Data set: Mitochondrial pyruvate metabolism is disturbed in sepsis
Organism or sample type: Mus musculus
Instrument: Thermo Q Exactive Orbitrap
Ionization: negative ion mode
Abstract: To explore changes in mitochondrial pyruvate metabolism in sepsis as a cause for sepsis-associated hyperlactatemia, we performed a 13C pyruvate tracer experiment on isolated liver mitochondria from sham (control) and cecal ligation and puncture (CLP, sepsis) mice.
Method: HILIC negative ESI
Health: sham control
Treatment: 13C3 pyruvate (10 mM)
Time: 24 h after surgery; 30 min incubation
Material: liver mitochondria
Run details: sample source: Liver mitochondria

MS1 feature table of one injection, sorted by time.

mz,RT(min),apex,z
469.364,31.59,2.0e6,1
268.235,31.60,1.2e6,-
430.364,31.60,4.7e5,-
255.232,31.62,1.3e7,-
655.421,31.63,5.7e5,1
354.310,31.63,4.8e5,-
378.336,31.64,5.5e6,1
414.332,31.64,8.0e5,-
461.289,31.64,4.8e5,-
580.362,31.65,8.5e5,-
578.490,31.66,5.8e5,-
311.294,31.67,2.6e6,-
424.341,31.67,1.4e6,-
459.379,31.67,9.8e5,-
481.400,31.67,9.4e5,1
455.384,31.69,6.3e6,1
695.310,31.70,3.1e6,1
413.289,31.70,2.7e6,1
238.217,31.70,4.8e5,-
431.340,31.72,8.7e5,-
331.254,31.72,5.7e5,-
421.243,31.75,8.2e5,-
365.223,31.75,4.8e5,-
256.228,31.76,1.6e6,-
312.297,31.76,6.5e5,-
634.577,31.77,3.0e6,-
585.488,31.77,6.6e5,-
609.509,31.78,9.6e5,-
533.454,31.78,6.1e5,-
305.238,31.78,5.4e5,-
389.244,31.79,1.0e6,1
383.255,31.79,6.5e5,-
355.294,31.79,3.9e6,1
301.237,31.79,2.2e6,1
110.976,31.79,1.8e6,-
635.581,31.79,1.3e6,-
341.223,31.79,1.1e6,-
891.526,31.79,7.1e5,-
778.594,31.79,5.8e5,-
820.518,31.80,9.8e6,1
587.507,31.80,9.4e6,1
795.515,31.80,6.3e6,1
561.488,31.80,3.7e6,1
601.523,31.80,3.4e6,1
365.234,31.80,2.3e6,-
750.563,31.80,1.3e6,1
339.324,31.80,1.2e6,1
651.604,31.80,1.2e6,1
653.583,31.80,8.8e5,1
417.284,31.80,7.4e5,-
112.001,31.80,6.1e5,-
85.727,31.80,6.0e5,-
354.263,31.80,5.2e5,-
530.372,31.80,5.1e5,-
255.788,31.80,4.9e5,-
255.241,31.81,2.7e6,1
701.592,31.81,1.8e6,1
559.308,31.81,8.2e5,1
611.536,31.81,7.5e5,1
315.252,31.82,3.4e6,1
255.218,31.82,1.6e6,-
414.357,31.82,1.4e6,-
637.522,31.82,1.1e6,-
351.218,31.82,1.1e6,-
869.530,31.82,1.1e6,-
445.319,31.82,9.2e5,-
288.229,31.82,6.7e5,-
325.182,31.82,5.5e5,-
659.546,31.82,4.8e5,-
291.208,31.83,1.3e6,1
99.009,31.84,8.1e5,-
258.242,31.84,7.4e5,-
147.030,31.84,5.1e5,-
214.081,31.84,5.0e5,-
393.293,31.84,4.7e5,-
255.239,31.85,6.1e6,1
255.217,31.85,1.3e6,-
327.288,31.85,9.5e5,1
254.679,31.85,5.3e5,-
212.080,31.85,4.7e5,-
601.410,31.86,7.4e5,1
415.360,31.86,4.9e5,-
100.926,31.87,7.6e5,-
471.379,31.87,5.0e5,-
482.333,31.87,5.0e5,-
255.226,31.89,9.0e6,-
337.234,31.89,1.7e6,-
305.239,31.89,5.0e5,-
293.205,31.89,4.7e5,-
381.258,31.90,1.7e6,-
455.420,31.90,1.1e6,1
673.393,31.90,7.6e5,-
504.393,31.90,5.6e5,-
748.519,31.91,2.6e6,-
255.245,31.91,1.3e6,-
882.517,31.91,9.4e5,-
368.246,31.91,7.3e5,-
870.533,31.91,5.6e5,-
651.538,31.91,5.5e5,-
584.355,31.91,4.9e5,-
858.518,31.92,1.3e6,1
463.287,31.92,9.5e5,1
483.326,31.92,7.6e5,-
293.247,31.92,6.6e5,-
638.526,31.92,5.5e5,-
161.045,31.93,6.0e6,-
486.390,31.95,8.5e5,-
749.522,31.95,7.1e5,-
212.080,31.95,5.1e5,-
857.514,31.96,2.3e6,-
425.337,31.96,1.9e6,1
881.514,31.96,1.8e6,-
583.352,31.96,1.3e6,-
393.292,31.96,5.5e5,-
440.348,31.96,5.5e5,-
747.516,31.97,5.7e6,-
481.329,31.97,1.7e6,-
419.318,31.97,5.7e5,-
568.505,31.97,5.3e5,-
439.316,31.98,1.5e6,1
326.268,31.99,1.5e6,1
473.358,32.00,7.4e5,-
417.324,32.01,6.0e5,-
281.237,32.02,1.1e6,-
381.347,32.02,1.0e6,-
212.070,32.02,5.9e5,-
331.265,32.03,4.8e6,-
764.548,32.03,2.5e6,-
281.238,32.05,2.0e6,1
481.400,32.05,1.2e6,-
537.488,32.06,3.7e6,1
115.922,32.06,1.3e6,-
332.269,32.06,9.8e5,-
441.368,32.07,1.1e6,-
319.220,32.07,6.1e5,-
281.239,32.08,3.2e6,1
281.244,32.09,5.1e6,-
355.262,32.09,1.1e6,-
284.266,32.09,6.4e5,-
563.504,32.10,8.2e6,1
613.523,32.10,3.7e6,1
327.252,32.10,1.0e6,-
363.249,32.10,9.0e5,-
909.545,32.10,7.9e5,-
727.608,32.10,7.6e5,1
558.401,32.10,5.4e5,-
393.293,32.10,5.4e5,-
776.578,32.10,4.9e5,-
317.223,32.11,2.0e6,1
627.538,32.11,1.4e6,-
282.243,32.11,6.1e5,-
397.342,32.11,5.8e5,-
147.030,32.11,4.8e5,-
337.320,32.12,3.6e6,1
70.314,32.12,7.7e5,-
524.378,32.12,5.1e5,-
501.327,32.12,5.1e5,-
391.250,32.13,9.9e5,-
215.073,32.13,4.9e5,-
427.353,32.13,4.9e5,-
818.588,32.14,8.4e5,-
341.267,32.14,6.0e5,-
628.541,32.14,5.5e5,-
281.239,32.15,3.0e6,-
283.262,32.15,3.0e6,-
822.534,32.15,1.3e6,-
284.258,32.15,6.7e5,-
440.373,32.15,5.5e5,-
499.330,32.16,1.8e6,-
765.551,32.16,1.3e6,-
845.530,32.16,8.5e5,-
539.369,32.16,4.8e5,-
365.340,32.17,2.3e6,1
337.309,32.17,2.3e6,-
281.241,32.18,3.7e6,-
823.537,32.18,4.7e5,-
281.258,32.18,1.0e6,-
846.534,32.18,5.4e5,-
281.261,32.18,5.2e5,-
576.430,32.19,7.1e5,-
393.293,32.19,4.8e5,-
821.531,32.20,2.4e6,-
532.385,32.20,6.6e5,-
790.563,32.22,5.3e5,-
603.485,32.23,5.3e5,-
523.375,32.24,1.6e6,-
281.256,32.24,1.6e6,-
331.262,32.25,5.4e6,1
338.312,32.25,6.0e5,-
453.368,32.26,1.0e6,-
602.482,32.27,1.2e6,-
393.346,32.28,2.1e6,1
602.346,32.29,7.8e5,-
568.506,32.31,6.5e5,1
417.332,32.36,8.4e5,-
297.278,32.37,6.0e5,-
626.346,32.39,7.0e5,-
605.405,32.40,1.2e6,1
269.247,32.42,1.2e7,1
469.437,32.42,6.6e5,1
346.284,32.43,8.9e5,-
299.269,32.45,7.4e5,-
325.320,32.45,7.0e5,-
443.384,32.46,8.1e5,1
433.355,32.46,7.2e5,1
457.400,32.47,9.1e6,1
441.337,32.47,7.4e5,-
536.443,32.47,5.3e5,1
389.288,32.50,6.8e5,-
455.420,32.51,1.5e6,-
887.552,32.52,5.2e6,-
588.430,32.52,1.4e6,-
98.397,32.52,1.2e6,-
346.284,32.53,9.1e5,-
534.463,32.53,8.9e5,1
329.198,32.53,6.5e5,-
415.305,32.55,1.5e6,1
589.433,32.55,5.3e5,-
309.269,32.55,4.7e5,-
583.381,32.56,8.9e5,-
346.284,32.57,8.5e5,-
212.070,32.57,6.3e5,-
353.315,32.58,4.2e6,1
469.400,32.59,1.2e6,1
339.299,32.59,9.3e5,1
590.446,32.60,3.6e6,1
463.327,32.62,1.5e6,-
383.326,32.62,4.9e5,-
888.554,32.63,1.2e6,-
487.374,32.63,1.1e6,1
513.346,32.63,1.7e6,1
609.321,32.63,6.8e5,-
98.061,32.63,5.1e5,-
346.284,32.64,8.6e5,-
341.315,32.64,6.8e5,-
401.337,32.66,9.5e5,1
98.396,32.66,8.0e5,-
212.070,32.66,6.8e5,-
540.365,32.66,5.2e5,-
539.370,32.66,4.9e5,-
432.383,32.67,8.4e5,-
323.305,32.67,7.6e5,-
454.352,32.68,4.8e5,-
797.531,32.70,1.5e6,1
394.331,32.70,7.4e5,-
857.515,32.71,9.3e6,1
452.277,32.71,2.8e6,-
861.546,32.71,1.6e6,1
578.346,32.71,1.5e6,-
453.280,32.74,6.7e5,-
515.343,32.76,5.1e5,-
537.390,32.79,4.0e6,1
582.377,32.79,2.8e6,-
553.385,32.79,1.5e6,1
859.521,32.79,1.3e6,-
455.384,32.80,7.2e6,1
395.363,32.80,5.1e6,1
335.268,32.80,1.1e6,1
833.515,32.82,6.8e6,-
295.263,32.82,1.7e6,1
431.340,32.82,1.4e6,-
560.435,32.83,3.1e6,1
602.446,32.86,4.1e6,1
357.278,32.86,1.1e6,1
346.284,32.86,9.3e5,-
438.358,32.86,3.1e6,1
378.336,32.86,1.0e6,1
134.895,32.86,7.1e5,-
469.364,32.87,7.6e5,1
457.363,32.87,7.3e5,-
604.461,32.90,1.3e7,1
572.435,32.91,5.0e5,-
839.483,32.94,2.3e6,1
279.243,32.94,1.1e6,1
606.468,32.94,8.5e5,-
606.457,32.94,4.7e5,1
212.070,32.95,7.1e5,-
424.389,32.97,8.4e5,-
283.263,33.00,1.0e7,-
469.437,33.01,1.1e6,1
815.484,33.02,3.4e6,1
478.293,33.04,1.3e6,-
212.069,33.05,6.3e5,-
836.531,33.05,5.9e5,-
697.437,33.08,1.1e6,-
834.524,33.09,4.4e6,-
806.495,33.09,3.8e6,1
526.458,33.09,8.9e5,-
471.379,33.09,4.8e5,-
767.484,33.15,1.3e6,1
346.284,33.15,9.0e5,-
492.405,33.15,7.8e5,-
363.324,33.15,6.2e5,-
200.858,33.15,4.8e5,-
791.484,33.16,3.9e6,1
835.529,33.16,2.3e6,-
212.080,33.16,5.4e5,-
883.530,33.17,1.5e7,1
576.457,33.18,1.3e6,-
576.446,33.18,9.3e5,-
629.554,33.18,7.1e5,1
508.349,33.18,5.1e5,-
567.536,33.19,5.9e6,-
213.074,33.19,6.4e5,-
316.260,33.19,5.3e5,-
319.239,33.21,1.1e6,-
70.818,33.21,6.8e5,-
783.499,33.22,1.3e6,-
343.283,33.22,9.0e5,-
346.284,33.22,7.3e5,-
284.258,33.22,6.8e5,-
365.265,33.23,6.1e5,-
212.070,33.23,5.9e5,-
283.256,33.24,2.8e6,1
745.501,33.24,2.0e6,-
283.250,33.24,6.9e5,-
859.530,33.25,7.4e6,1
773.531,33.25,6.2e6,1
568.539,33.25,2.4e6,1
615.538,33.25,1.8e6,1
329.268,33.25,1.4e6,-
393.266,33.25,7.6e5,-
810.526,33.29,5.6e6,1
283.273,33.29,9.6e5,-
346.284,33.29,8.9e5,-
782.495,33.29,2.9e6,-
743.485,33.29,1.8e6,1
746.504,33.29,1.0e6,1
618.477,33.30,1.2e7,1
575.454,33.30,7.8e6,-
283.276,33.30,5.1e5,-
616.461,33.31,3.3e6,1
442.389,33.32,6.6e5,-
393.293,33.32,5.1e5,-
214.070,33.33,3.6e6,-
736.517,33.35,3.9e6,-
214.081,33.36,4.8e5,-
147.030,33.37,4.8e5,-
737.521,33.40,1.7e6,-
96.170,33.40,1.3e6,-
96.169,33.40,7.8e5,-
212.070,33.40,5.7e5,-
96.281,33.40,5.6e5,-
429.368,33.41,1.5e6,1
346.284,33.41,9.7e5,-
823.546,33.44,7.7e5,1
841.499,33.45,5.5e6,1
868.508,33.45,1.4e6,-
568.506,33.45,5.2e5,-
90.836,33.50,1.2e6,-
331.265,33.51,4.4e6,-
528.474,33.51,2.1e6,-
90.836,33.51,1.9e6,-
90.948,33.51,8.4e5,-
393.293,33.51,5.1e5,-
309.278,33.52,9.1e6,-
346.284,33.52,1.0e6,-
509.432,33.52,4.9e5,1
130.944,33.53,1.5e7,-
570.521,33.53,5.1e5,-
819.506,33.54,7.1e6,1
212.080,33.57,4.9e5,-
564.474,33.58,5.8e5,-
130.944,33.59,1.3e7,-
332.269,33.59,8.3e5,-
346.284,33.60,1.1e6,-
698.440,33.60,5.4e5,-
505.374,33.61,6.9e6,-
793.500,33.61,4.5e6,1
310.281,33.61,2.0e6,-
212.069,33.61,5.7e5,-
529.477,33.62,7.2e5,-
762.533,33.63,1.4e6,1
427.320,33.63,8.4e5,-
592.364,33.63,4.8e5,-
769.500,33.64,1.0e7,-
506.378,33.64,1.9e6,-
771.506,33.64,1.2e6,1
832.510,33.64,7.9e5,-
405.302,33.65,1.2e7,-
345.281,33.67,5.3e6,-
130.944,33.68,1.4e7,-
445.352,33.68,1.6e6,-
770.504,33.70,4.7e6,-
452.384,33.71,6.9e5,1
468.453,33.72,5.7e5,-
714.896,33.73,6.0e5,-
87.045,33.75,1.6e7,-
367.356,33.75,5.3e5,-
492.405,33.76,7.0e5,1
212.070,33.77,5.9e5,-
406.306,33.79,2.6e6,-
808.511,33.79,1.1e6,1
868.518,33.82,1.1e6,1
887.562,33.83,1.1e6,1
871.530,33.83,4.8e5,-
346.284,33.86,8.7e5,-
123.012,33.90,1.6e6,-
85.029,33.91,7.5e5,-
297.278,33.92,6.7e5,-
